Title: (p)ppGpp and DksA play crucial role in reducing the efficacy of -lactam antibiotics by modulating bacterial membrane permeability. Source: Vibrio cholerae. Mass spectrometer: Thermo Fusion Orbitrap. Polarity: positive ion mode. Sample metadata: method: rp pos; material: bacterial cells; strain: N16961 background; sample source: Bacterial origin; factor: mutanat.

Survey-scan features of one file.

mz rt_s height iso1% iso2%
175.024 96 7.6e3 - -
223.160 96 5.8e3 - -
255.196 96 4.7e3 - -
229.180 96 4.6e3 - -
394.347 96 4.0e3 - -
251.201 96 3.7e3 - -
110.105 98 7.1e3 - -
147.029 98 6.5e3 - -
193.122 98 5.6e3 - -
247.093 98 5.0e3 - -
262.998 98 4.2e3 - -
205.118 100 2.1e4 - -
296.063 100 1.7e4 - -
220.998 100 1.6e4 - -
182.104 100 8.4e3 - -
224.114 100 8.2e3 - -
351.055 100 7.2e3 - -
136.120 100 4.6e3 - -
272.230 100 4.3e3 - -
203.107 100 4.2e3 - -
332.288 100 4.1e3 - -
172.141 100 4.0e3 - -
138.043 102 4.7e4 - -
175.002 102 4.6e4 - -
433.279 102 1.9e4 - -
224.078 102 1.4e4 - -
274.081 102 1.4e4 - -
477.042 102 1.4e4 - -
234.097 102 1.3e4 - -
311.040 102 1.2e4 - -
357.037 102 1.1e4 - -
91.039 102 8.7e3 - -
276.987 102 8.6e3 - -
181.010 102 8.0e3 - -
362.980 102 8.0e3 - -
119.035 102 6.5e3 - -
217.174 102 6.2e3 - -
128.115 102 5.6e3 - -
225.149 102 4.3e3 - -
383.168 102 4.1e3 - -
197.115 102 4.0e3 - -
247.129 104 3.4e4 - -
419.263 104 1.2e4 - -
250.130 104 9.2e3 - -
298.115 104 8.8e3 - -
137.066 104 5.0e3 - -
161.117 104 4.3e3 - -
320.145 105 7.6e3 - -
277.265 105 7.5e3 - -
373.081 105 7.3e3 - -
221.084 105 7.1e3 - -
189.112 105 4.5e3 - -
113.964 105 3.9e3 - -
275.135 107 2.7e4 - -
159.138 107 1.1e4 - -
208.178 107 7.1e3 - -
126.055 107 7.1e3 - -
180.088 107 7.0e3 - -
129.054 107 6.1e3 - -
257.211 107 4.7e3 - -
165.091 109 3.9e4 - -
246.145 109 1.3e4 - -
253.216 109 1.1e4 - -
344.091 109 8.8e3 - -
359.316 109 7.2e3 - -
163.148 109 6.7e3 - -
187.108 109 6.5e3 - -
187.169 109 6.0e3 - -
193.120 109 5.8e3 - -
136.105 109 5.4e3 - -
297.279 109 5.0e3 - -
95.060 109 4.0e3 - -
149.961 111 3.6e4 - -
152.032 111 2.9e4 - -
391.109 111 1.5e4 - -
375.095 111 1.5e4 - -
71.049 111 9.6e3 - -
146.938 111 8.6e3 - -
239.237 111 7.7e3 - -
194.162 111 6.1e3 - -
237.184 111 5.4e3 - -
652.053 111 4.0e3 - -
166.072 112 2.2e4 - -
162.058 112 2.1e4 - -
136.953 112 1.6e4 - -
290.135 112 1.5e4 - -
79.054 112 8.3e3 - -
167.972 112 7.7e3 - -
449.122 112 5.5e3 - -
191.179 112 5.1e3 - -
360.188 112 4.4e3 - -
95.049 112 3.5e3 - -
165.091 114 4.2e4 - -
356.069 114 1.3e4 - -
151.148 114 7.8e3 - -
276.155 114 6.8e3 - -
428.382 114 5.0e3 - -
702.092 114 4.6e3 - -
289.237 114 4.1e3 - -
327.008 114 3.9e3 - -
163.112 116 1.0e4 - -
107.049 116 8.1e3 - -
239.095 116 8.0e3 - -
282.279 116 7.4e3 - -
176.971 116 4.7e3 - -
376.260 116 4.5e3 - -
151.975 116 4.3e3 - -
107.086 118 1.3e4 - -
141.091 118 1.3e4 - -
233.113 118 1.2e4 - -
75.081 118 9.3e3 - -
208.064 118 8.3e3 - -
255.172 118 6.8e3 - -
118.094 118 4.5e3 - -
153.055 118 4.3e3 - -
112.076 118 3.9e3 - -
278.233 118 3.8e3 - -
265.216 118 3.8e3 - -
140.032 118 3.7e3 - -
158.154 119 3.6e4 - -
266.042 119 1.7e4 - -
183.101 119 1.0e4 - -
248.967 119 7.1e3 - -
115.050 119 5.0e3 - -
242.220 119 4.9e3 - -
201.112 119 4.5e3 - -
181.071 119 4.2e3 - -
143.959 119 3.8e3 - -
111.055 119 3.4e3 - -
148.976 121 4.6e4 - -
164.948 121 1.2e4 - -
149.096 121 9.3e3 - -
213.221 121 8.7e3 - -
214.090 121 7.7e3 - -
241.180 121 6.8e3 - -
253.253 121 6.5e3 - -
103.039 121 5.8e3 - -
106.004 121 5.6e3 - -
118.050 121 5.5e3 - -
362.139 121 4.6e3 - -
128.107 121 4.4e3 - -
175.148 121 4.1e3 - -
285.243 121 4.1e3 - -
207.211 121 4.1e3 - -
237.221 123 1.2e4 - -
163.940 123 1.1e4 - -
235.246 123 1.0e4 - -
299.295 123 9.6e3 - -
373.081 123 7.0e3 - -
195.138 123 6.5e3 - -
124.120 123 4.3e3 - -
267.232 123 4.0e3 - -
267.268 123 4.0e3 - -
332.075 125 4.2e4 - -
141.091 125 1.3e4 - -
170.081 125 9.2e3 - -
237.185 125 5.0e3 - -
384.967 125 4.4e3 - -
153.034 125 4.3e3 - -
131.002 125 3.8e3 - -
190.071 127 1.4e4 - -
212.053 127 1.2e4 - -
229.216 127 1.1e4 - -
139.050 127 1.1e4 - -
258.251 127 8.9e3 - -
255.081 127 8.6e3 - -
509.155 127 7.2e3 - -
361.208 127 5.2e3 - -
179.179 127 4.9e3 - -
203.107 127 4.6e3 - -
105.935 127 4.4e3 - -
113.019 127 4.4e3 - -
464.143 128 1.0e4 - -
278.183 128 5.4e3 - -
100.112 128 4.6e3 - -
241.253 128 4.6e3 - -
206.198 128 4.4e3 - -
267.196 128 4.3e3 - -
81.045 128 3.9e3 - -
102.063 128 3.4e3 - -
97.101 130 2.0e4 - -
202.986 130 1.7e4 - -
299.258 130 1.5e4 - -
227.237 130 1.2e4 - -
185.190 130 1.2e4 - -
141.016 130 1.1e4 - -
174.991 130 7.7e3 - -
193.122 130 6.9e3 - -
247.227 130 5.4e3 - -
464.131 130 3.9e3 - -
88.039 130 3.9e3 - -
181.029 130 3.6e3 - -
217.118 132 3.3e4 - -
120.981 132 2.6e4 - -
101.023 132 1.9e4 - -
331.284 132 1.8e4 - -
175.028 132 1.2e4 - -
90.948 132 1.1e4 - -
286.090 132 1.1e4 - -
115.039 132 1.1e4 - -
218.959 132 9.2e3 - -
207.044 132 7.5e3 - -
246.097 132 6.8e3 - -
299.126 132 5.8e3 - -
93.013 132 5.2e3 - -
223.160 132 5.1e3 - -
361.172 132 3.6e3 - -
129.055 134 6.8e3 - -
520.139 134 6.8e3 - -
188.116 134 6.4e3 - -
131.107 134 6.0e3 - -
228.030 134 5.9e3 - -
348.070 134 5.1e3 - -
163.060 134 4.7e3 - -
106.992 135 1.3e4 - -
205.118 135 8.6e3 - -
264.108 135 6.5e3 - -
187.097 135 6.2e3 - -
251.237 135 5.2e3 - -
177.007 135 4.8e3 - -
155.134 135 4.0e3 - -
139.039 135 3.8e3 - -
236.209 135 3.7e3 - -
197.117 135 3.4e3 - -
203.085 137 1.7e4 - -
132.998 137 1.2e4 - -
90.063 137 5.3e3 - -
465.128 137 4.2e3 - -
306.243 137 3.9e3 - -
239.149 137 3.5e3 - -
141.091 139 1.3e4 - -
267.232 139 4.8e3 - -
161.970 139 4.7e3 - -
286.282 139 4.6e3 - -
237.185 139 4.1e3 - -
225.149 139 3.9e3 - -
151.975 139 3.9e3 - -
175.096 139 3.8e3 - -
594.158 139 3.5e3 - -
278.573 141 2.1e4 - -
205.195 141 2.0e4 - -
183.102 141 1.1e4 - -
194.162 141 5.3e3 - -
141.055 141 4.0e3 - -
130.131 141 3.9e3 - -
143.959 141 3.6e3 - -
431.068 143 6.2e3 - -
469.099 143 4.7e3 - -
253.180 143 3.8e3 - -
315.040 144 1.6e4 - -
433.010 144 4.0e3 - -
343.994 146 3.0e4 - -
283.033 146 2.0e4 - -
542.058 146 1.6e4 35 -
269.161 146 1.5e4 - -
579.043 146 1.5e4 - -
557.121 146 6.4e3 - -
159.113 146 5.9e3 - -
347.040 146 5.9e3 - -
327.014 146 5.3e3 - -
272.267 146 4.7e3 - -
345.002 148 2.7e4 - -
313.052 148 2.5e4 - -
513.104 148 2.0e4 - -
573.099 148 1.5e4 - -
152.997 148 1.4e4 - -
533.111 148 1.2e4 - -
578.035 148 9.5e3 - -
352.036 148 8.6e3 - -
383.034 148 8.0e3 - -
277.265 148 7.8e3 - -
585.073 148 7.2e3 - -
189.123 148 7.2e3 - -
129.066 148 6.8e3 - -
289.041 148 6.7e3 - -
169.086 148 6.2e3 - -
361.046 148 5.2e3 - -
153.055 148 5.2e3 - -
133.050 148 5.2e3 - -
179.179 148 4.7e3 - -
607.055 148 3.4e3 - -
334.973 150 1.4e4 - -
569.087 150 1.3e4 - -
165.139 150 7.2e3 - -
207.211 150 6.3e3 - -
223.160 150 6.1e3 - -
631.076 150 5.8e3 - -
545.238 150 3.6e3 - -
325.017 151 1.5e4 - -
243.196 151 5.7e3 - -
105.003 153 2.6e4 16 -
237.185 153 6.4e3 - -
146.974 153 5.9e3 - -
143.082 153 4.7e3 - -
113.019 153 4.3e3 - -
163.039 153 3.8e3 - -
236.173 153 3.1e3 - -
135.945 155 9.7e3 - -
151.097 155 9.1e3 - -
137.060 155 7.1e3 - -
176.985 155 7.1e3 - -
464.131 155 6.2e3 - -
166.094 155 5.6e3 - -
332.280 155 5.1e3 - -
301.059 155 4.6e3 - -
151.009 155 4.4e3 - -
521.136 155 4.4e3 - -
344.111 155 4.3e3 - -
289.237 155 3.7e3 - -
148.976 157 4.7e4 - -
177.956 157 2.8e4 - -
217.107 157 7.4e3 - -
225.185 157 6.9e3 - -
129.054 157 5.8e3 - -
362.139 157 5.2e3 - -
191.179 157 4.9e3 - -
161.117 157 4.3e3 - -
207.159 157 4.1e3 - -
96.089 157 3.9e3 - -
130.965 158 2.1e4 - -
133.101 158 1.3e4 - -
125.003 158 9.7e3 - -
149.045 158 8.9e3 - -
184.969 158 7.9e3 - -
97.008 158 6.1e3 - -
143.118 158 5.0e3 - -
95.049 158 4.9e3 - -
70.065 158 4.7e3 - -
229.143 158 3.8e3 - -
204.063 160 4.0e4 - -
118.943 160 3.6e4 - -
123.044 160 1.4e4 - -
82.073 160 1.3e4 - -
141.091 160 1.3e4 - -
203.086 160 1.3e4 - -
535.188 160 8.0e3 - -
281.248 160 7.5e3 - -
84.081 160 5.4e3 - -
115.050 160 5.3e3 - -
520.139 160 5.0e3 - -
251.237 160 4.6e3 - -
251.201 160 4.5e3 - -
285.243 160 4.3e3 - -
376.260 160 4.0e3 - -
235.190 160 3.5e3 - -
305.252 160 3.2e3 - -
134.987 162 1.5e4 - -
246.145 162 1.5e4 - -
281.051 162 1.2e4 - -
163.018 162 1.1e4 - -
226.045 162 7.3e3 - -
147.044 162 7.2e3 - -
369.352 162 6.7e3 - -
266.034 162 6.3e3 - -
237.184 162 5.4e3 - -
236.209 162 5.2e3 - -
213.149 162 4.6e3 - -
431.086 162 4.4e3 - -
141.055 162 4.1e3 - -
166.986 164 7.0e3 - -
383.168 164 4.7e3 - -
242.220 164 4.3e3 - -
119.086 166 1.5e4 - -
406.353 166 1.3e4 - -
183.101 166 1.1e4 - -
154.084 166 8.5e3 - -
115.039 166 7.8e3 - -
392.337 166 6.4e3 - -
227.938 167 1.2e4 - -
234.952 167 4.7e3 - -
139.039 167 4.4e3 - -
118.094 167 4.1e3 - -
617.197 167 3.3e3 - -
203.179 169 8.4e3 - -
237.185 169 5.9e3 - -
189.112 169 5.8e3 - -
375.102 169 5.1e3 - -
189.001 169 4.8e3 - -
165.091 171 4.8e4 - -
130.965 171 2.1e4 - -
171.174 171 1.1e4 - -
173.154 171 8.5e3 - -
149.133 171 8.0e3 - -
225.043 171 7.5e3 - -
128.115 171 6.0e3 - -
235.154 171 5.5e3 - -
159.065 171 5.4e3 - -
143.959 171 4.7e3 - -
177.007 171 4.6e3 - -
158.126 171 3.9e3 - -
219.134 173 2.8e4 - -
285.279 173 1.9e4 - -
299.079 173 1.6e4 - -
86.993 173 1.5e4 - -
277.249 173 1.2e4 - -
191.972 173 1.0e4 - -
122.068 173 9.7e3 - -
179.107 173 6.0e3 - -
394.347 173 4.6e3 - -
197.117 173 4.2e3 - -
